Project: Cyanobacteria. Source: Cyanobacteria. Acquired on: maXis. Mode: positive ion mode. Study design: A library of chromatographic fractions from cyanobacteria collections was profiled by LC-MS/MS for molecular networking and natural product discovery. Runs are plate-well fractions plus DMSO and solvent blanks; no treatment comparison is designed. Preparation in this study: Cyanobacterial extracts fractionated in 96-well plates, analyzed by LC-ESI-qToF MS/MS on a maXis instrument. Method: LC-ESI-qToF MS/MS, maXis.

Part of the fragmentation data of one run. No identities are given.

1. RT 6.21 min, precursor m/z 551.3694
463.3509/100
481.3587/100
459.3762/60
423.3644/59
482.3666/45
540.3457/38
445.3345/36
464.3568/33
465.3688/33
460.3755/30
425.2076/29
193.0445/28
109.0999/27
549.6957/27
493.2722/25
171.0616/23
186.0874/23
149.0215/23

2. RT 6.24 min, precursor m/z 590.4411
247.1996/100
423.3563/93
573.3993/83
587.3235/50
166.0514/48
146.1081/47
256.8792/42
468.3482/42
153.1334/41
181.1227/41
539.3414/41
432.7224/39
537.3027/39
328.2791/38
121.0671/38
144.9341/38
213.1620/38
271.0963/38

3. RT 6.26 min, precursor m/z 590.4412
573.3984/100
463.3477/56
509.2678/49
574.4009/39
247.2066/38
583.3072/35
447.2483/34
350.7148/28
423.3425/28
135.1174/26
110.1085/25
241.1964/25
279.1642/25
419.7307/25
149.1210/24
261.1039/23
311.2057/23
482.3636/23

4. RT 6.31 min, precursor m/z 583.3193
142.9376/100
459.3811/16
293.2336/10
161.1336/9
423.3630/9
144.9327/8
133.1007/7
580.3890/7
142.9658/7
227.1788/7
460.8968/7
366.6541/7
186.1308/6
406.2908/6
199.1421/6
341.3486/6
177.1273/6
460.3817/6

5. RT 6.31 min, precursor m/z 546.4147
529.3758/100
247.2042/84
530.3755/83
335.2610/73
463.3481/70
403.2320/64
543.3375/51
87.9663/44
280.0328/43
507.7619/43
248.2149/42
439.2552/42
459.3813/42
140.9865/38
297.1968/38
531.3856/38
409.2044/37
527.3478/37

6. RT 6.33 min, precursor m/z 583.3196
142.9382/100
459.3851/11
460.3846/10
144.9365/8
143.9344/7
409.2053/7
213.1669/6
256.7103/6
162.0672/6
173.0717/5
217.1645/5
539.3419/5
59.0846/5
369.1813/5
150.1411/5
159.1188/5
201.1703/5
234.2128/5

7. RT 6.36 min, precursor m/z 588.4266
332.1726/100
474.3766/95
350.1826/71
236.1472/43
585.3060/37
144.0968/33
247.2029/32
586.2969/30
423.3577/30
144.9317/28
573.3969/27
548.2265/26
571.3903/25
245.1170/25
351.1875/25
221.1892/24
317.2099/24
564.8705/24

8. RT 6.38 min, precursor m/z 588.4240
585.3047/100
586.3036/43
350.1772/28
423.3561/26
573.3940/22
236.1488/18
474.3783/15
456.3663/14
574.3964/13
584.3065/13
247.2103/12
447.2584/11
335.2550/11
575.4969/11
463.3569/9
514.8092/9
195.1267/8
497.5440/8

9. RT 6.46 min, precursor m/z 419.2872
201.1619/100
323.2707/90
215.1775/78
203.1777/68
405.3494/43
147.1180/40
233.1924/33
121.1012/30
221.1863/30
107.0840/26
119.0828/26
197.1310/25
189.1632/23
215.0582/23
281.2304/22
167.1435/22
95.0830/21
261.1172/21

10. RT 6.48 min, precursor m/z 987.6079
985.5722/100
983.5594/28
659.3662/21
507.3974/19
803.5079/19
661.4275/18
605.4918/17
984.5596/17
397.1924/17
592.2180/17
149.1358/16
755.3622/16
517.3915/16
509.3558/15
583.2999/15
956.1181/15
373.2232/14
560.4432/14

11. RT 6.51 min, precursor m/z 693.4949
673.3015/100
155.0830/60
538.4019/59
674.3076/57
577.2839/54
319.2375/53
393.2199/52
539.2844/52
492.2977/48
142.9405/47
171.0773/47
320.6794/47
149.1431/46
296.0728/45
403.1642/45
478.3423/45
441.2182/44
466.2278/44

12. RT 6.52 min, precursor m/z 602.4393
463.3519/100
481.3658/35
464.3536/34
465.3593/30
424.3677/12
587.4519/12
523.3443/12
587.8186/12
201.1668/11
313.2707/11
275.2094/11
324.2676/11
464.4504/11
578.2172/11
99.0883/10
423.3660/10
316.1089/10
236.1511/10

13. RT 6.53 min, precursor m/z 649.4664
583.3002/100
646.4035/99
609.2320/86
502.7762/80
646.4512/73
501.2896/72
631.4332/72
376.2091/69
233.1939/68
599.2471/62
522.4560/61
396.1935/60
273.1882/59
600.2657/59
147.1157/58
426.2724/57
438.2428/57
109.1022/55

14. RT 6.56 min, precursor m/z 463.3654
267.1007/100
318.2570/95
456.2265/95
424.2176/93
240.1038/91
363.1873/91
425.2031/91
379.1766/90
385.1845/90
323.2543/88
374.6859/88
202.1448/86
221.2310/86
461.3958/86
133.0826/84
204.0422/84
249.0864/84
424.7247/84

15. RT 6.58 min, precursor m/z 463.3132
397.1700/100
379.1757/93
424.7656/89
398.1727/87
424.7104/82
183.0539/78
227.2001/76
238.1188/75
404.8765/75
418.1345/75
461.2905/74
373.2925/70
415.1714/70
199.0918/68
324.1852/68
181.0453/67
391.2492/67
437.7304/67

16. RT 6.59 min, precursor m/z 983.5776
659.3717/100
313.2721/96
620.0722/70
548.4745/68
659.4292/68
981.5938/68
91.0543/65
956.4998/65
485.1702/64
223.1326/63
421.1596/63
641.4315/62
230.1404/61
451.1776/61
268.0904/59
229.1391/58
139.0368/57
226.9496/57

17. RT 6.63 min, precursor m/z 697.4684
314.2793/100
451.3487/98
673.3080/96
636.3287/90
413.1798/89
313.2683/87
637.3335/87
282.1618/85
424.8985/85
523.4340/84
521.3734/82
621.4042/82
634.3365/82
656.0329/82
577.2809/76
158.9626/75
213.1130/75
694.2343/75

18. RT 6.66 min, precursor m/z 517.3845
497.3687/100
313.2717/97
133.0912/90
432.7022/79
139.1470/77
240.2486/75
440.1820/74
499.0103/74
127.0341/73
278.0782/73
468.2454/73
515.1573/73
241.1058/70
515.3265/70
289.0806/69
375.6686/69
409.8612/69
463.1902/69

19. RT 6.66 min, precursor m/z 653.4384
483.3567/100
651.4498/100
225.0362/78
190.1740/75
355.0820/72
362.9406/72
484.3788/72
538.8129/72
189.1626/71
342.2724/69
177.1646/68
650.4517/67
370.2033/65
275.0332/64
269.1471/62
469.8574/62
227.1279/61
236.1449/61

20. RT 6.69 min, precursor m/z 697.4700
198.9793/100
636.3240/100
385.1708/85
325.1926/55
452.2176/54
199.1506/53
653.3287/51
135.0688/47
347.1720/47
500.3447/47
138.0177/46
196.0703/46
628.2258/46
507.0447/46
241.1593/45
353.2315/44
525.2112/44
673.3076/44

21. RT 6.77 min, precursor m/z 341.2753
295.1935/100
265.1268/94
219.0224/84
266.0998/84
274.1232/84
283.9468/84
271.1357/78
311.1781/78
239.1334/70
311.2583/66

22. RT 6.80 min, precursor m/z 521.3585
171.0721/100
209.0360/93
347.1072/88
359.2307/87
254.2008/86
473.7353/83
283.1424/80
361.6830/78
423.1960/77
397.6724/75
387.1384/74
424.3759/74
463.1732/74
205.1609/72
380.1334/72
498.5172/72
498.9927/72
306.0977/71

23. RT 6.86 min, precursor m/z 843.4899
659.3583/100
313.2725/72
681.4188/47
261.1748/43
660.3665/43
839.5859/41
840.5560/41
349.2332/41
633.3243/41
840.5992/41
123.1101/40
322.1349/40
665.4151/38
207.1067/37
497.3153/37
685.3690/36
762.1429/35
650.1381/35

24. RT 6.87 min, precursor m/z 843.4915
659.3628/100
313.2729/57
681.4131/36
840.4680/31
367.2451/29
315.2741/28
839.5082/26
480.3739/25
347.0962/25
625.7440/24
841.4412/24
603.4566/24
239.2359/23
587.2279/23
840.3551/22
314.2775/22
275.1948/21
173.0953/21

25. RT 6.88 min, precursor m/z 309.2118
221.1522/100
257.1601/92
307.2220/92
136.9279/80
176.0694/80
149.1283/78
165.0349/73
179.0502/73
286.9761/71
289.2022/69
304.8069/69

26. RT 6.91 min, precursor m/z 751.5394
507.4200/100
637.3123/74
321.3530/73
567.2809/73
642.1916/71
614.9231/70
278.8518/67
324.8983/66
294.8752/64
472.7779/64
237.1490/63
700.4092/63
313.2877/61
500.1132/61
489.3678/60
495.2869/60
583.2670/60
747.5800/60

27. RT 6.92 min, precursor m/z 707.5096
142.9396/100
227.1313/81
609.3144/77
539.2960/67
651.8900/54
629.1990/52
95.0530/52
144.9366/50
537.3747/50
226.9500/47
638.8206/47
705.3922/47
420.2081/44
551.2975/41
424.9129/40
588.3685/40
225.1675/40
394.1200/39

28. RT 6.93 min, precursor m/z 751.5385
309.9432/100
463.4770/96
501.2623/94
277.2092/91
269.9900/89
553.2197/89
344.1748/87
507.4051/87
345.1761/83
540.2828/81
392.1706/79
185.0762/77
338.0656/75
429.7388/75
749.0081/75
393.3105/74
696.3491/74
95.0860/72

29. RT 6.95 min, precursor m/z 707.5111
142.9373/100
451.3424/88
609.3101/63
610.3185/46
453.1533/43
611.3152/43
305.1432/42
703.5301/42
704.5472/39
313.2723/38
643.8453/37
642.8156/35
357.1360/34
623.4509/34
538.2767/32
654.3922/32
592.2489/31
693.3689/31

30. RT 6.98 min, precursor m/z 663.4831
142.9351/100
495.3669/90
521.3476/89
659.5806/89
129.0610/86
480.3728/84
626.2772/83
631.3127/80
469.7108/79
375.2058/76
185.1114/74
291.1593/73
419.3356/71
313.2749/70
315.1824/70
381.3099/69
133.1077/67
596.9688/67

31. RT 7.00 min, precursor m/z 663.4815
241.1427/100
424.7243/67
661.4310/66
240.9153/64
566.3336/63
644.8309/61
137.0957/60
499.2459/60
545.8066/58
274.1658/56
460.3760/56
388.1216/54
408.2430/52
199.1338/51
313.2640/51
277.1397/49
465.2183/49
618.3632/49

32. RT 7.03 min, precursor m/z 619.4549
617.3610/100
365.3177/84
521.3481/76
617.4146/73
515.9205/69
609.6044/67
498.1656/62
331.2826/59
367.2107/54
177.1405/53
186.9572/53
516.3251/53
594.4132/53
218.9572/51
271.1160/51
468.3828/51
593.2250/51
593.7195/51

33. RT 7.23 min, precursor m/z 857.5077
535.3845/100
313.2708/73
311.1598/65
519.4102/62
659.3616/58
667.4517/58
855.4426/54
660.3595/53
409.0561/49
683.4954/44
842.0974/42
257.1669/40
381.2204/40
705.3654/40
297.1699/39
369.3348/39
517.2513/39
747.3214/39

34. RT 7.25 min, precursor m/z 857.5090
660.3707/100
531.3870/91
381.2206/80
313.2727/79
314.2798/77
855.4974/75
685.4644/71
659.3672/70
853.5499/68
296.1686/58
292.9578/56
147.1205/55
249.0046/55
185.0437/54
515.3787/51
675.4072/51
601.2449/49
828.3214/49

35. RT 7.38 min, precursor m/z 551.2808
262.2502/100
549.3465/84
463.2148/80
142.9382/77
188.1047/72
427.0284/70
541.2919/69
294.1308/68
366.1629/68
406.0424/67
217.1177/66
448.5179/66
138.0926/65
493.7382/64
145.0541/62
425.9352/62
524.2814/62
199.0608/61

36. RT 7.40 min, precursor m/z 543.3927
507.4872/100
513.3643/87
498.9907/81
481.3306/70
511.3500/70
541.3160/68
297.9317/62
499.9754/57
520.7873/57
519.7704/55
440.2612/51
498.4886/50
421.1470/47
480.4817/46
457.7194/45
509.9889/45
458.1593/44
155.0953/44

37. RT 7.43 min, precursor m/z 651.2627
550.2166/100
226.9532/83
505.1841/79
430.1844/78
512.2229/72
515.2025/71
649.4213/66
504.2611/59
551.2179/56
477.3559/55
478.3461/55
479.3725/55
577.2051/55
196.0508/53
524.2220/53
310.8478/48
522.2266/45
463.2200/45

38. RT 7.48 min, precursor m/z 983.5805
507.3992/100
313.2713/83
588.4656/70
669.4520/68
960.4299/61
226.9462/58
381.2670/52
981.4587/49
605.4733/49
363.0921/48
670.4523/46
587.4597/45
643.4333/44
981.4189/44
981.5238/44
486.3892/43
637.5284/41
345.1724/39

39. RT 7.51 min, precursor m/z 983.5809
347.0891/100
229.1397/99
467.3621/86
587.4695/85
313.2738/75
660.3611/75
365.2339/69
639.4794/67
799.5401/66
258.1920/61
507.4044/61
468.3589/60
659.3563/56
669.4591/56
283.1286/54
659.4778/54
895.5164/54
928.5698/53

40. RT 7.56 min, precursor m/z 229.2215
103.0735/100
186.9585/77
191.1779/67
117.0905/65
142.9654/43
173.1566/42
167.1458/40
182.0694/40
109.1000/39
209.1889/39
131.1085/38
145.1232/38
121.0991/37
117.9429/36
153.0940/36
101.0552/34
165.1550/34
182.9567/34

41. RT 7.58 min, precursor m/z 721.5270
717.4151/100
717.4725/96
450.8469/70
444.7192/66
678.8241/62
237.2377/60
439.1589/58
465.1060/58
613.9260/58
326.1548/56
378.2492/54
546.1639/54
487.2404/52
178.0847/51
285.1749/51
341.2674/51
425.2735/51
718.4416/51

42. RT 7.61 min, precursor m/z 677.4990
581.2880/100
674.4376/91
184.0782/79
163.0771/68
553.6780/66
675.3880/66
671.8265/65
177.1246/64
503.3894/64
507.3911/64
461.2897/59
169.1277/58
144.9748/55
214.9323/54
560.2537/52
423.3590/51
159.1163/49
183.0401/48

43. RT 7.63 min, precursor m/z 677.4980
675.4544/100
172.9749/38
109.0668/37
280.1528/36
328.8925/36
120.0947/35
479.1999/35
524.2264/35
203.1276/34
313.0588/34
646.3527/34
349.1959/33
375.2866/33
362.8949/32
614.4199/32
635.2189/32
195.0016/31
571.0795/31

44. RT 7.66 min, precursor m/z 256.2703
214.0145/100
163.1053/96
135.0967/94
212.1291/94
214.2096/94
185.9925/87
254.2833/85
167.9188/83

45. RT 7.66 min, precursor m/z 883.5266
659.3626/100
660.3665/63
313.2762/61
659.4454/60
625.4512/51
721.4366/49
627.2667/47
227.1220/42
545.4209/41
303.2698/39
493.3315/39
771.0923/39
851.4847/39
184.1190/37
364.7628/36
421.7641/35
867.4783/35
631.4279/35

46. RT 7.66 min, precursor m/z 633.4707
549.3708/100
498.7037/72
631.4249/60
124.9209/55
147.0794/50
147.1253/50
519.4077/50
437.2390/47
109.1001/46
393.1054/46
629.9284/46
279.2044/45
288.9317/44
476.8374/44
550.3589/43
279.0614/42
395.1996/42
517.2147/42

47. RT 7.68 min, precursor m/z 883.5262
659.3624/100
627.2563/56
660.3607/40
721.4506/37
313.2724/27
538.4234/26
331.1196/25
628.2506/25
520.4037/21
880.4928/21
881.4703/21
262.8886/19
189.1323/18
423.1546/18
815.3922/18
835.4662/18
365.1047/18
517.2958/17

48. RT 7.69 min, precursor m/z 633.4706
158.9622/100
207.1754/93
243.1631/87
150.0924/85
631.2835/83
519.7657/80
599.2657/80
271.1423/78
149.0943/77
167.0687/77
400.2286/75
394.3456/73
570.3710/72
233.0690/70
437.2351/70
162.0520/68
313.2595/67
317.1994/67

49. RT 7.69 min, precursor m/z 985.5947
983.5521/100
507.4014/75
939.5233/66
313.2715/64
967.5414/51
844.4783/39
843.4835/39
659.3553/37
731.3921/31
900.5582/31
505.1954/30
627.3929/30
660.3670/30
314.2725/29
861.4603/29
941.5387/28
244.2319/27
587.4692/27

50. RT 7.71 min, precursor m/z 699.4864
519.4020/100
520.4089/39
313.2744/29
281.1723/27
537.4163/16
282.1734/9
171.1188/8
458.2261/8
522.4099/8
424.8968/7
521.4055/7
226.9487/7
498.7833/6
244.8668/5
181.0880/5
448.1469/5
485.7791/5
521.4550/5

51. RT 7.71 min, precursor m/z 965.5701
313.2735/100
463.1408/63
587.4678/61
655.3389/60
727.3486/55
911.4864/55
797.4220/54
313.3370/52
837.4414/51
919.5301/50
963.4205/50
398.6847/49
807.5233/48
363.2096/47
347.1014/46
645.4726/46
757.3976/46
279.2474/45

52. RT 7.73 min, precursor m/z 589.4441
313.2737/100
587.2573/73
532.2819/69
556.2092/69
450.6954/67
500.3226/67
497.7617/66
168.9597/65
70.0335/64
305.9304/64
337.1661/64
381.1700/64
473.5661/63
264.3234/61
295.1693/61
519.3214/61
538.2817/61
573.3905/61

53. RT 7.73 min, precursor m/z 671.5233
509.4486/100
669.3373/89
668.4130/85
507.4303/75
311.0690/72
521.2235/69
669.4680/68
511.3067/67
343.0865/65
550.2887/63
627.6924/61
277.2192/59
320.9002/59
423.3841/59
487.2104/59
213.1245/56
605.3911/56
136.9187/55

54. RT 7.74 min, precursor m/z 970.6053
967.5549/100
966.5533/97
968.5569/97
313.2721/29
647.4717/27
841.4729/27
965.5872/27
547.3700/25
965.5363/25
345.1318/23
347.0914/23
899.5211/23
772.4246/21
879.4528/21
967.4730/21
231.0983/21
275.1916/21
579.4907/21

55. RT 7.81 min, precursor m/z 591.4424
411.3625/100
412.3654/47
589.4014/12
429.3705/10
413.3707/6
474.7831/4
195.0681/3
521.3454/3
423.1664/3
171.1186/3
324.2311/3
480.6992/3
356.9101/3
432.3801/3
115.1092/3
179.0314/3
225.1672/3
287.1950/3

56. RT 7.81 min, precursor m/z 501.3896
438.2084/100
379.1360/94
197.0579/92
329.2062/90
174.0522/89
211.0605/86
228.0523/86
417.2240/86
201.0789/84
334.2302/83
142.9522/81
212.0734/79
343.1155/78
460.2429/78
394.1906/75
499.3430/75
347.1620/73
357.6549/73

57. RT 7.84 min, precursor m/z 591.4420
411.3590/100
429.3732/19
412.3636/18
589.4195/11
413.3725/11
134.1036/9
540.7493/8
553.2330/8
201.1297/8
510.7480/8
225.1134/8
236.1567/8
271.2403/7
239.0527/7
291.2362/7
410.9249/7
171.1108/7
493.2259/7

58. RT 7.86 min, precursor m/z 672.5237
474.3784/100
236.1495/43
456.3731/25
475.3792/24
434.2760/23
669.8930/18
417.2588/17
651.4823/17
670.3928/17
187.1012/16
299.1948/16
670.4798/16
416.2684/15
670.2900/14
77.8797/14
418.3490/14
447.6828/14
528.7694/14

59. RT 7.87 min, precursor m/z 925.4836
922.0105/100
923.0132/55
583.2510/22
313.2691/17
923.5458/15
275.1985/14
767.3595/14
587.4500/13
923.6111/12
603.4623/12
273.1892/10
133.0959/10
239.1480/10
471.2941/10
130.1096/10
606.4404/9
187.1529/9
339.9412/9

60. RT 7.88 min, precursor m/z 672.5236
236.1495/100
474.3763/89
434.2717/51
416.2621/34
475.3808/29
456.3637/22
654.4924/19
237.1519/15
144.1061/13
435.2849/13
200.1320/11
457.3794/11
162.1125/10
313.2750/9
435.1692/8
634.9968/8
417.2625/8
474.4394/8

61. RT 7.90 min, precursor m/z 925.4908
922.0118/100
923.0120/22
923.6034/11
485.3909/10
767.3738/8
583.4360/8
677.9599/8
583.2604/8
169.0808/7
423.2847/7
791.0167/7
552.2171/7
755.3638/7
430.8069/6
599.3181/6
198.1095/6
199.1501/6
353.2756/6

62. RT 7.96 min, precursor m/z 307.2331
305.1583/100
291.2663/14
218.1181/12
142.0231/12
245.1465/11
260.1297/11
207.2092/11
192.1049/10
299.1171/10
267.9883/10
186.1167/10
247.1198/10
268.1284/10
179.1403/9
199.1163/9
182.0959/9
184.9998/9
244.8288/9

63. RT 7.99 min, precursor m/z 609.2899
275.1919/100
485.2265/92
606.3814/92
531.2333/90
559.2327/83
591.2588/77
315.1599/76
475.2050/75
515.2409/70
537.2872/70
605.3887/70
211.1235/64
342.1568/64
412.4261/63
523.2726/63
241.0997/61
517.7557/61
134.1032/60

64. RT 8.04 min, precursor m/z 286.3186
243.2307/100
284.2999/33
263.9867/32
244.2410/31
162.9703/27
243.2001/26
243.2622/26
243.0636/25
155.0901/24
226.2256/24
102.1143/23
159.0962/22
247.1641/22
220.9280/21
245.2342/21
261.2421/21
125.0952/20
206.0852/20

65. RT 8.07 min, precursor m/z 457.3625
398.2826/100
455.7703/97
289.0798/93
182.1068/84
455.3096/80
171.0248/79
398.3780/79
223.0605/77
184.0456/75
197.0353/72
297.2203/72
135.1380/70
281.0924/69
378.1520/67
297.0008/64
376.7523/64
201.1098/62
333.2446/61

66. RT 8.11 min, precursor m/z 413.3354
411.8242/100
381.3163/91
371.1503/83
382.2729/78
362.1283/69
316.6563/68
381.1181/68
405.8284/68
411.2630/68
317.1772/63
361.6891/63
380.2405/63
239.2431/61
232.1425/60
292.1772/60
349.2878/60
279.2100/57
367.1791/56

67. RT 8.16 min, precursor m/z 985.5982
983.5504/100
431.1088/95
659.3674/77
363.0865/75
817.4418/74
983.4805/74
589.4878/72
897.4876/69
760.4008/61
351.2487/60
206.0565/58
887.5154/56
532.3634/55
291.1953/51
333.3246/51
401.7498/51
525.4247/51
451.3665/51

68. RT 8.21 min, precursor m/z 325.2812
278.2137/100
277.1850/67
305.2334/67
171.1130/65
179.1775/65
155.0575/62
310.2434/59
217.1931/58
280.1185/58
145.0463/56
154.1642/56
245.1245/54
151.1495/53
281.2321/53
317.1983/53
113.0936/52
285.2683/52
323.2169/52

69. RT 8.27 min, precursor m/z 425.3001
218.2591/100
334.6953/95
211.0108/90
415.2278/84
314.0868/83
419.2320/81
205.2028/79
423.2882/78
203.1808/75
144.0963/71
297.2473/68
245.2897/67
297.1581/67
194.0128/65
288.9102/63
325.2740/63
356.1313/63
392.1021/62

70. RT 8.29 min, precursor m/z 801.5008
493.2802/100
491.2612/89
659.3635/85
674.3944/80
329.1153/79
673.3845/78
315.1012/70
313.2658/66
675.4029/65
283.2612/64
226.9510/62
492.2594/61
577.3077/61
550.2761/60
634.3694/60
633.3675/58
716.3906/55
389.2817/54

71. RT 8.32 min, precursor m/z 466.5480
463.2765/100
464.2621/74
464.3121/72
389.2270/57
410.2065/57
160.0462/56
432.7505/56
263.0706/52
343.1961/51
419.7379/50
328.3325/47
347.4270/46
383.2076/46
421.3214/45
222.2259/44
135.1171/43
305.0703/43
312.9629/43

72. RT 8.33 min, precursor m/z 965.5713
639.4767/100
311.2549/75
313.2693/70
659.3619/69
621.4859/61
299.1897/46
706.4302/46
921.5115/45
882.4674/44
660.3646/43
286.9889/40
833.5624/40
267.1597/39
245.0936/38
944.5801/38
784.3959/37
270.1986/36
637.3860/36

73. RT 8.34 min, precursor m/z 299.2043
238.2205/100
256.0947/69
219.0952/68
135.1234/66
284.1724/60
161.0979/56
239.2433/56
211.0689/54
297.2412/52
136.1207/51
114.0907/49
220.9491/48
222.2171/48
225.1150/48
189.7757/47
229.1172/47
221.1119/46
111.1234/45

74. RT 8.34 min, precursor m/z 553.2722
299.1905/100
551.3522/74
300.1999/65
533.2806/62
96.0820/50
268.9015/44
154.0186/43
532.4983/43
311.0576/42
516.8094/40
91.0521/39
251.1030/39
355.1447/39
419.1700/37
281.9238/35
440.2350/35
147.1200/34
168.1892/34
